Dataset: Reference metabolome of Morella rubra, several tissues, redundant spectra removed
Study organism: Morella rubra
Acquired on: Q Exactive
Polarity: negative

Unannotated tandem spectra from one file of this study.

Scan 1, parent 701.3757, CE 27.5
#Mass	intensity
211.133	1.000
59.013	0.073
447.223	0.066
212.137	0.059
183.138	0.058

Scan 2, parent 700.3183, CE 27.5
#Mass	intensity
61.987	1.000

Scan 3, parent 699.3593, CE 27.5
#Mass	intensity
639.338	1.000
621.328	0.834
171.102	0.751
59.012	0.454
249.150	0.367
403.249	0.367
233.154	0.312
385.237	0.271
71.012	0.212
211.133	0.175
640.341	0.171
622.331	0.157
101.023	0.143
235.082	0.143
421.259	0.118
125.096	0.117
209.118	0.110
89.023	0.089
83.049	0.082
253.092	0.082
341.249	0.081
113.023	0.080

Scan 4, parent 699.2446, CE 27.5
#Mass	intensity
119.049	1.000
163.039	0.516
145.029	0.480
699.245	0.353
175.039	0.211
117.033	0.203
503.171	0.143
135.044	0.102
342.110	0.098
357.134	0.094
160.016	0.086
134.036	0.074
171.102	0.069
179.034	0.066
133.029	0.056
397.129	0.052
162.031	0.051
61.987	0.050
523.198	0.047

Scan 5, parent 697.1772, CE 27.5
#Mass	intensity
59.013	1.000

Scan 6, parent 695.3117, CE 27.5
#Mass	intensity
59.013	1.000
695.310	0.482
78.958	0.113

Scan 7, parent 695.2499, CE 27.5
#Mass	intensity
167.071	1.000
297.113	0.503
565.223	0.481
99.008	0.230
267.103	0.230
99.080	0.153
193.050	0.091
566.226	0.085
253.123	0.082
137.060	0.080
695.253	0.055
149.060	0.051
57.033	0.047
168.074	0.046
265.086	0.043
397.135	0.041
129.018	0.040

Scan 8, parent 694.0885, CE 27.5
#Mass	intensity
317.030	1.000
178.997	0.307
151.003	0.296
137.023	0.113
318.034	0.105
65.002	0.091
631.093	0.078
169.013	0.077
83.012	0.062
109.029	0.059
122.159	0.057
285.032	0.057

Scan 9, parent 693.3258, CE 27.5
#Mass	intensity
316.022	1.000
271.025	0.789
300.028	0.573
211.133	0.500
531.114	0.391
287.020	0.318
209.118	0.309
547.110	0.272
255.030	0.143
693.322	0.123
243.029	0.106
171.102	0.096
317.026	0.095
227.129	0.090
295.229	0.086
214.026	0.074
151.002	0.073
259.025	0.069
272.029	0.066
301.032	0.064
178.998	0.063
161.024	0.062

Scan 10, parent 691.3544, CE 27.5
#Mass	intensity
659.328	1.000
169.123	0.845
209.118	0.576
71.013	0.300
211.133	0.259
660.331	0.236
171.102	0.188
151.112	0.153
213.113	0.120
691.351	0.104
59.012	0.087
253.093	0.082
101.023	0.074
227.128	0.073
449.203	0.071
83.049	0.063
89.023	0.060
163.112	0.056
170.126	0.053
97.065	0.049
183.138	0.044
165.128	0.041

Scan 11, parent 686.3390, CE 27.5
#Mass	intensity
61.987	1.000

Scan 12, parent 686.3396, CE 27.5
#Mass	intensity
61.987	1.000

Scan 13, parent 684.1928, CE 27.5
#Mass	intensity
385.129	1.000
169.013	0.536
125.023	0.428
205.086	0.203
167.034	0.143
386.132	0.126
217.086	0.123
139.039	0.108
161.024	0.089
349.108	0.086
245.081	0.078
319.046	0.069
109.028	0.067
215.034	0.062
367.119	0.058
537.140	0.054
221.045	0.053
161.096	0.052
259.097	0.048
137.023	0.041
177.018	0.040

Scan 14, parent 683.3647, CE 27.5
#Mass	intensity
623.343	1.000
59.012	0.497
387.254	0.374
405.264	0.224
624.346	0.209
71.013	0.120
369.243	0.100
171.102	0.091
235.082	0.084
101.023	0.083
359.258	0.083
89.023	0.072
343.264	0.063
113.023	0.056
87.008	0.050
325.254	0.041
85.028	0.040

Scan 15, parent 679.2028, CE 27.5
#Mass	intensity
125.023	1.000
161.024	0.411
391.140	0.235
57.033	0.163
343.118	0.114
195.066	0.095
150.031	0.087
165.055	0.086
287.056	0.073
137.023	0.059
269.046	0.057
105.033	0.056
305.067	0.046
177.055	0.042
83.013	0.041
149.024	0.040

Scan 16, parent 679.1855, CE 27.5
#Mass	intensity
96.959	1.000
407.117	0.670
309.149	0.220
294.126	0.103
408.120	0.077
300.027	0.055

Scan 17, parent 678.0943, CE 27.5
#Mass	intensity
301.035	1.000
151.003	0.285
178.998	0.145
615.098	0.132
107.013	0.080
313.056	0.065
302.038	0.060
121.028	0.059
65.002	0.046

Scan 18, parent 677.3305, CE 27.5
#Mass	intensity
300.027	1.000
271.025	0.625
531.113	0.384
255.030	0.271
211.133	0.269
301.031	0.128
243.029	0.110
272.030	0.086
299.020	0.082
532.116	0.075
677.325	0.054

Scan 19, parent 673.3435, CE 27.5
#Mass	intensity
183.138	1.000
673.343	0.558
165.127	0.088
227.128	0.060
629.353	0.053
184.142	0.051
463.219	0.045
59.013	0.042

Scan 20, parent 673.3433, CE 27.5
#Mass	intensity
209.117	1.000
183.138	0.833
673.343	0.689
227.128	0.252
165.128	0.113
253.092	0.080
59.012	0.073
71.012	0.065
163.112	0.059
211.133	0.058
83.049	0.054
101.023	0.054
210.121	0.053
463.218	0.052
184.142	0.046

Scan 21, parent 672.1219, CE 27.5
#Mass	intensity
356.041	1.000
374.051	0.887
316.022	0.822
317.029	0.816
463.088	0.642
151.003	0.612
178.998	0.504
315.014	0.484
271.025	0.424
177.019	0.417
137.024	0.398
125.024	0.374
394.077	0.362
190.014	0.323
287.020	0.320
208.024	0.311
654.114	0.267
107.013	0.213
672.120	0.190
248.020	0.186
338.030	0.184
230.009	0.165

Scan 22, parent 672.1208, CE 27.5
#Mass	intensity
316.022	1.000
609.125	0.902
271.025	0.388
287.020	0.232
317.028	0.210
209.118	0.145
610.128	0.140
463.089	0.099
151.003	0.084
178.998	0.082
270.017	0.079
214.027	0.066
242.022	0.059
259.024	0.055
288.024	0.041

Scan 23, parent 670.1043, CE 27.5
#Mass	intensity
356.041	1.000
317.030	0.850
316.022	0.754
151.003	0.450
178.998	0.343
271.024	0.232
137.024	0.155
315.015	0.151
287.019	0.141
338.031	0.126
318.034	0.112
329.030	0.092
107.013	0.087
670.104	0.084
190.013	0.082
479.081	0.077
109.029	0.069
169.013	0.066
177.019	0.065
357.043	0.060
352.066	0.053
259.025	0.046

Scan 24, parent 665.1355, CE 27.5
#Mass	intensity
167.034	1.000
319.045	0.783
169.013	0.472
473.072	0.313
125.023	0.287
153.018	0.269
123.007	0.160
139.039	0.106
191.018	0.095
111.008	0.090
124.015	0.070
151.003	0.070
149.023	0.068
166.026	0.066
320.049	0.066
474.074	0.055
177.019	0.050
191.055	0.047
85.028	0.045
168.038	0.041

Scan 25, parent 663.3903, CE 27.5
#Mass	intensity
663.390	1.000
175.039	0.815
160.016	0.525
132.021	0.094
133.028	0.071
193.049	0.037
176.042	0.033

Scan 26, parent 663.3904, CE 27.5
#Mass	intensity
663.390	1.000
175.039	0.887
160.016	0.644
132.021	0.112
133.029	0.075
193.050	0.042
134.036	0.036
176.043	0.036

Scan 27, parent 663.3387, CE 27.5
#Mass	intensity
375.275	1.000
125.023	0.763
161.023	0.324
57.033	0.127
376.279	0.120
287.056	0.060
269.045	0.041
137.024	0.040

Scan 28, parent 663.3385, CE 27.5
#Mass	intensity
375.275	1.000
125.023	0.740
161.023	0.329
57.033	0.136
376.278	0.100
287.056	0.066
269.045	0.053
105.033	0.043
137.024	0.042

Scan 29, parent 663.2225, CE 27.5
#Mass	intensity
527.171	1.000
297.113	0.843
467.148	0.701
167.070	0.418
495.144	0.311
193.050	0.266
171.044	0.249
528.173	0.178
149.060	0.158
253.123	0.131
79.018	0.103
491.150	0.101
468.151	0.099
55.017	0.094
451.154	0.085
68.997	0.081
395.127	0.079
298.117	0.069
57.033	0.067
235.112	0.058
578.225	0.057
523.172	0.054

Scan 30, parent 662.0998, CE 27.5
#Mass	intensity
285.040	1.000
313.057	0.473
169.014	0.106
286.044	0.090
151.003	0.075
125.023	0.061
257.045	0.042
599.102	0.040
